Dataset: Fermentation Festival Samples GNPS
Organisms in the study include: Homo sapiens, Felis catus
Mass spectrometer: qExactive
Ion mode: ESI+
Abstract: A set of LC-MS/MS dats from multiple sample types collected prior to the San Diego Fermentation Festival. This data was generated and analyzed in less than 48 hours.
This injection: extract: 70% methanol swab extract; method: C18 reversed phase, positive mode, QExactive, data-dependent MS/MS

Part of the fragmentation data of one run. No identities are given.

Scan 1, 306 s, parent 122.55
117.9663 18
116.9664 88
108.0855 13
105.0701 17
105.0339 100
100.0249 61

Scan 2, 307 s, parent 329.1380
163.0752 100
149.0596 75
119.0493 31
105.0338 14

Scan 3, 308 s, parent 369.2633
369.2612 7
351.2527 6
333.2415 6
277.2159 25
259.2048 5
235.1693 4
221.1532 4
179.1430 100
175.1482 4
163.1481 4
163.1115 6
161.1324 17
159.1168 5
151.1118 14
149.1323 13
147.1168 9
145.1010 5
137.0959 4
135.1168 35
133.1012 12
131.0855 5
121.1013 28
119.0857 11
113.0963 5
109.1015 9
107.0858 23
107.0494 4
105.0702 9

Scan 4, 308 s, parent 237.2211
237.2210 100
219.2106 100
195.1019 4
191.1795 5
184.0935 3
181.1582 2
181.1221 4
177.1635 13
167.1432 2
163.1481 35
153.1275 5
151.1486 7
149.1325 55
141.1271 4
139.1116 8
137.1325 24
135.1168 77
127.1117 5
125.0959 8
123.1170 34
121.1013 66
113.0965 5
111.1172 19
111.0806 14
111.0442 4
109.1015 47
109.0651 19
107.0859 33

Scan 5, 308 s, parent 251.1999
251.2009 44
233.1897 19
215.1788 10
205.1953 6
195.1146 17
191.1796 9
177.1275 8
173.1324 7
163.1118 7
159.1165 10
153.1273 9
151.1116 32
149.1322 17
149.0958 10
147.1166 7
141.0909 100
137.0962 27
135.1167 36
135.0803 6
133.1012 16
131.0858 10
127.1119 21
123.1170 20
121.1013 29
119.0857 20
111.0806 11
109.1014 62
107.0859 25

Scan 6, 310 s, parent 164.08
164.0787 100
140.9819 12
139.9819 3
120.0527 32
119.0493 9
117.9663 3
116.9662 2
113.9639 1
110.0684 1
106.0371 7
105.0341 4

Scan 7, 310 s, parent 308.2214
308.2233 4
290.2111 55
272.2010 3
262.2166 10
210.1491 3
197.0113 2
192.1381 100
189.1115 4
171.1015 2
164.1068 36
153.0913 3
138.1276 5
135.0803 5
125.0962 12
109.1018 4
107.0858 10

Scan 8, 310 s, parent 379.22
249.0883 24
193.0259 35
175.0154 100

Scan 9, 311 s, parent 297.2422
279.2317 78
261.2206 83
243.2103 33
233.2258 27
181.1586 31
173.1322 22
163.1479 19
163.1117 23
161.1318 21
159.1167 26
155.1429 54
149.1323 53
149.0960 36
147.1167 27
145.1008 20
141.1272 44
139.1112 22
137.1325 51
135.1168 85
133.1011 22
131.0856 25
125.0961 30
123.1170 60
121.1013 100
119.0860 25
111.0803 21
109.1015 98
107.0858 61

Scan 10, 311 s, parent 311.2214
293.2107 100
275.2003 26
247.2053 38
229.1948 22
209.1531 9
191.1424 5
181.1582 6
173.1323 6
159.1169 7
153.1273 19
153.0913 6
149.1325 10
149.0959 9
147.1168 5
145.1009 6
135.1168 9
135.0805 10
133.1013 10
131.0855 9
125.0961 9
123.1167 5
121.1013 11
119.0857 7
111.0443 33
109.1014 10
107.0858 12
105.0703 6
101.0236 5

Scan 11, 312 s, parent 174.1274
174.1277 61
146.0964 100
134.0964 11
132.0810 7
125.0726 3
118.0654 9
106.0654 2

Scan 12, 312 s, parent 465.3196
447.3095 31
429.2998 100
419.3166 21
411.2899 26
401.3062 41
393.2747 7
383.2945 20
349.1986 11
307.2271 8
291.2312 10
287.2003 11
277.2136 4
275.2005 5
189.1120 18
173.1321 5
163.0750 8
153.0910 5
151.1118 7
149.0961 4
147.1170 7
145.1011 8
135.1170 11
133.1010 8
125.0961 23
123.0807 37
121.1015 4
109.1012 11
107.0858 16

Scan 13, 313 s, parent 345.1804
345.1797 100
289.1171 36
233.0546 7
215.0441 11
158.9816 1
109.1015 1
105.0338 1

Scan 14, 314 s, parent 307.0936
307.0935 17
195.1011 3
163.0752 100
149.0596 45
105.0338 50

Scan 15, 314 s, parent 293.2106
293.2107 100
275.2001 56
257.1899 14
247.2053 35
223.1324 20
181.1220 15
179.1430 49
177.1273 27
165.1271 21
163.1115 35
159.1167 16
151.1117 32
149.0961 41
145.1012 14
137.0960 20
135.1169 17
135.0804 18
133.1013 18
131.0854 18
125.0961 75
123.0807 13
121.1013 21
119.0857 22
109.1014 17
109.0650 17
107.0858 23
107.0495 13
105.0703 15

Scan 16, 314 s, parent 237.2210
237.2210 93
219.2106 100
219.1757 3
219.1387 2
191.1786 9
181.1587 2
177.1635 13
167.1427 3
163.1480 36
153.1273 5
151.1479 6
149.1324 56
149.0960 3
139.1115 5
137.1324 20
135.1168 78
125.1328 2
125.0962 7
125.0597 7
123.1169 38
121.1012 60
113.0965 6
113.0601 6
111.1170 14
111.0807 13
109.1014 46
107.0858 35

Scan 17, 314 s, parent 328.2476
293.2107 26
275.2002 22
257.1896 6
247.2052 11
229.1952 5
223.1328 4
191.1428 8
187.1118 4
181.1220 5
177.1273 14
163.1115 8
159.1165 4
151.1116 18
149.0958 8
145.1012 4
137.0961 8
135.1168 5
135.0804 8
133.1012 10
131.0856 4
125.0962 100
121.1013 8
119.0856 8
109.1014 11
109.0651 5
107.0858 10
107.0494 6
105.0701 4

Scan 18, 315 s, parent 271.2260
235.2053 28
217.1948 100
193.1949 21
191.1793 13
189.1634 9
179.1431 7
175.1482 19
165.1272 15
161.1323 47
153.1277 8
151.1481 15
151.1116 18
149.1325 15
147.1166 41
139.1115 8
137.1324 23
137.0961 21
135.1168 45
133.1011 53
125.0959 7
123.1169 28
123.0806 16
121.1012 41
119.0857 37
111.1170 26
109.1014 52
107.0857 24
105.0701 20

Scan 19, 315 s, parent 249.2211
249.2210 100
231.2104 21
205.1946 2
203.0588 3
191.1790 2
189.1631 6
175.1478 9
163.1481 5
161.1324 11
161.0959 7
150.0676 3
149.1324 36
147.1167 13
137.1323 4
137.0961 3
136.9997 3
135.1168 49
133.1013 15
123.1169 20
123.0807 3
121.1013 34
119.0856 12
111.1170 2
111.0809 3
109.1014 56
109.0648 2
107.0858 25
105.0700 10

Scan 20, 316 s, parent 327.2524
327.2503 5
309.2426 4
291.2316 6
267.1630 4
249.2217 5
189.1638 4
175.1478 5
172.1114 8
163.1478 3
161.1320 8
158.9940 3
149.1324 29
149.0600 3
147.1167 13
137.1328 4
137.0958 4
135.1168 62
133.1012 21
125.0962 3
123.1169 22
121.1013 77
119.0856 21
111.1171 4
111.0806 4
109.1014 100
107.0858 90
105.0702 22
103.0393 6

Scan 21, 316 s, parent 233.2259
233.2262 79
215.1436 3
191.1797 3
177.1638 5
165.1639 2
163.1480 8
151.1481 9
149.1324 27
137.1324 11
135.1168 71
123.1170 11
121.1013 100
109.1015 24
107.0858 26

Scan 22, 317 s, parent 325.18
213.0520 21
156.9895 100
138.9789 31
110.9843 3

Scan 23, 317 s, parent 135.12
135.1168 100
107.0858 41
107.0493 1
105.0701 2

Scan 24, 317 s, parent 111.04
108.5180 100

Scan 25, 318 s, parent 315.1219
167.0701 13
149.0596 100
139.0752 2
105.0338 18

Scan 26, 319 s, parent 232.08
215.0224 23
197.0119 66
179.0013 14
106.0372 3
105.0338 100

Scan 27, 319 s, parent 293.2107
293.2101 61
275.2004 28
253.0162 9
251.2002 8
247.2052 100
229.1945 12
212.9844 14
195.1381 12
179.1428 52
163.1120 14
153.0545 11
151.1118 18
150.9840 13
149.0961 46
149.0604 9
145.1013 9
137.0961 9
135.1168 9
135.0805 10
131.0855 12
130.9790 11
127.1117 23
125.0598 31
121.1011 13
111.0442 8
109.1012 16
107.0859 10
105.0702 8

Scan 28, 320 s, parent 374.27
374.2685 21
319.0641 3
301.1793 10
301.0543 6
262.0253 5
261.0233 59
260.0278 3
243.0127 7
220.9921 8
163.0751 31
156.9968 2
149.0596 7
123.0441 37
107.0857 2
107.0494 4
106.0370 5
105.0337 100

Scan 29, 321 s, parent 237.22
237.2211 94
219.2104 100
219.1752 4
219.1385 7
219.0895 6
191.1795 4
182.1064 5
181.1583 5
177.1634 13
173.1011 6
167.1434 4
163.1480 31
153.1273 4
151.1482 5
149.1323 55
139.1118 10
137.1322 21
135.1167 78
127.1120 4
125.1325 4
125.0961 9
123.1169 43
121.1013 72
113.0962 4
111.1170 16
111.0806 13
109.1014 48
107.0857 33

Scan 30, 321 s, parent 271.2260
271.2265 34
235.2054 24
225.2211 28
217.1949 63
207.2103 40
179.1426 12
175.1483 24
165.1275 15
161.1323 41
153.1272 19
151.1481 25
151.1117 18
149.1323 24
147.1167 41
139.1118 17
137.1324 51
137.0957 11
135.1167 65
133.1012 42
125.1324 13
123.1169 75
121.1013 47
119.0857 20
113.0963 19
111.1171 51
111.0806 19
109.1014 100
107.0858 28

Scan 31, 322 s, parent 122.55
116.9664 68
116.8508 16
105.0448 21
105.0339 100
100.0246 28

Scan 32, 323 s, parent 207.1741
207.1742 11
189.1636 8
133.1011 9
119.0855 2
107.0858 100
105.0702 13

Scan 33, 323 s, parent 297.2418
279.2317 76
261.2206 44
251.2364 53
243.2107 27
195.1374 32
189.1126 41
183.1378 87
177.1272 30
169.1584 22
159.1171 20
153.1275 22
149.1324 90
149.0959 21
147.1164 20
145.1012 18
141.1273 38
139.1118 35
137.1324 29
135.1168 79
135.0804 19
133.1009 21
125.0961 100
123.1170 50
121.1013 93
119.0856 22
113.0601 20
109.1015 86
107.0859 68

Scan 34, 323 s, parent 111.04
111.0922 13
111.0807 68
111.0443 100

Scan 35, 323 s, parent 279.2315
279.2318 29
215.0756 4
209.1527 4
195.1377 7
191.1429 6
187.1477 16
181.1206 5
177.1271 16
173.1320 32
163.1473 12
163.1118 6
159.1170 14
151.1480 7
149.1327 17
149.0961 15
149.0237 4
147.1172 6
145.1010 12
137.1323 46
135.1169 23
133.1016 7
131.0856 22
123.1168 58
123.0809 7
121.1014 27
109.1014 100
107.0858 19
105.0702 5

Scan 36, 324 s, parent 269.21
251.2003 14
233.1898 24
223.2054 16
215.1793 33
205.1949 61
173.1320 7
163.1477 9
159.1166 12
157.0130 10
155.1428 6
151.1118 5
149.1323 27
149.0958 6
147.1167 8
145.1011 9
139.0021 6
137.1323 8
135.1167 79
135.0807 7
133.1013 14
131.0856 9
125.0960 6
123.1170 28
121.1013 100
119.0856 10
111.0443 9
109.1014 36
107.0858 39

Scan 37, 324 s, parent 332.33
332.3308 19
251.2367 2
212.2370 11
149.0596 100
119.0856 59
105.0338 10

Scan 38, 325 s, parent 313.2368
295.2279 34
277.2159 81
249.2208 63
231.2101 45
183.1378 35
175.1476 21
169.1215 19
161.1319 27
155.1427 19
155.1065 47
149.1322 30
149.0596 67
147.1168 31
145.1013 24
141.1274 49
137.1320 20
137.0960 32
135.1165 46
133.1011 41
127.1120 29
125.0960 26
123.1170 100
121.1013 55
119.0857 42
111.0809 26
109.1015 78
107.0859 40
105.0700 21

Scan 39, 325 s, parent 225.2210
225.2213 16
207.2105 14
207.1730 10
207.1382 18
189.1635 19
169.1012 5
165.1646 4
165.1275 4
156.9746 4
149.0960 4
147.1165 12
141.1276 7
137.1325 12
137.0956 5
133.1012 12
127.0756 5
123.1168 35
123.0806 5
121.1012 7
119.0857 10
119.0494 13
113.0963 100
111.1171 10
109.1015 61
109.0651 5
107.0856 12
105.0702 6
105.0338 15

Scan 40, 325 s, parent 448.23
163.0752 100
149.0596 49
105.0338 33

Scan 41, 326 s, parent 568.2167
193.0857 14
149.0595 100
105.0337 13

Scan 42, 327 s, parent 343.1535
165.0809 57
164.0786 85
163.0752 80
107.0396 16
106.0371 57
105.0338 100

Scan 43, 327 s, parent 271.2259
235.2058 11
225.2217 10
217.1945 43
207.2103 11
193.1946 5
175.1481 12
165.1274 4
161.1321 19
155.1427 5
151.1481 5
151.1117 10
149.1324 4
147.1165 21
139.1114 4
137.1324 12
137.0956 5
135.1167 15
133.1010 33
127.1118 100
125.0963 4
123.1170 29
121.1011 17
119.0854 19
113.0965 25
111.1169 22
111.0809 8
109.1014 78
107.0858 17

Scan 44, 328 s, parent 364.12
345.0620 3
219.0151 4
215.0223 2
201.0048 13
198.0153 2
197.0120 5
182.9939 3
166.0830 3
165.0809 6
164.0786 9
163.0752 37
107.0394 3
106.0371 17
105.0338 100

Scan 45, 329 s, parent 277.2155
277.2155 77
259.2051 11
235.1680 16
221.1530 9
215.0224 9
197.0118 26
185.1317 7
179.1428 87
179.0011 9
163.1482 10
163.1112 14
161.1323 29
159.1163 9
151.1117 28
149.1325 33
147.1166 14
145.1002 8
141.0910 7
137.0959 8
135.1167 100
133.1012 27
131.0856 9
121.1013 82
119.0855 30
109.1015 23
107.0858 79
107.0493 10
105.0703 26

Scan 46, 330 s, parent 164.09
106.0371 100
105.0338 45

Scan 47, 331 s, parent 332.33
332.3307 100
251.0194 1
240.2683 28
149.0596 13
119.0857 4
105.0339 2

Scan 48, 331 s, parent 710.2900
368.1440 50
367.1415 100
366.1389 99
365.1356 53
245.1051 2
244.1023 5
243.0986 4
164.0786 3
163.0751 10
106.0370 2
105.0338 10

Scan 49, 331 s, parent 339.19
227.0676 34
171.0051 100
152.9945 35
135.1169 2
124.9999 32
121.1012 2
107.0856 2

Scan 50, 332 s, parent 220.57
215.0224 6
197.0119 19
179.0014 5
163.0752 26
105.0338 100

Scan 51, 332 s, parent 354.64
336.2529 3
303.0710 4
164.0787 5
163.0752 46
141.1272 2
106.0370 8
105.0338 100
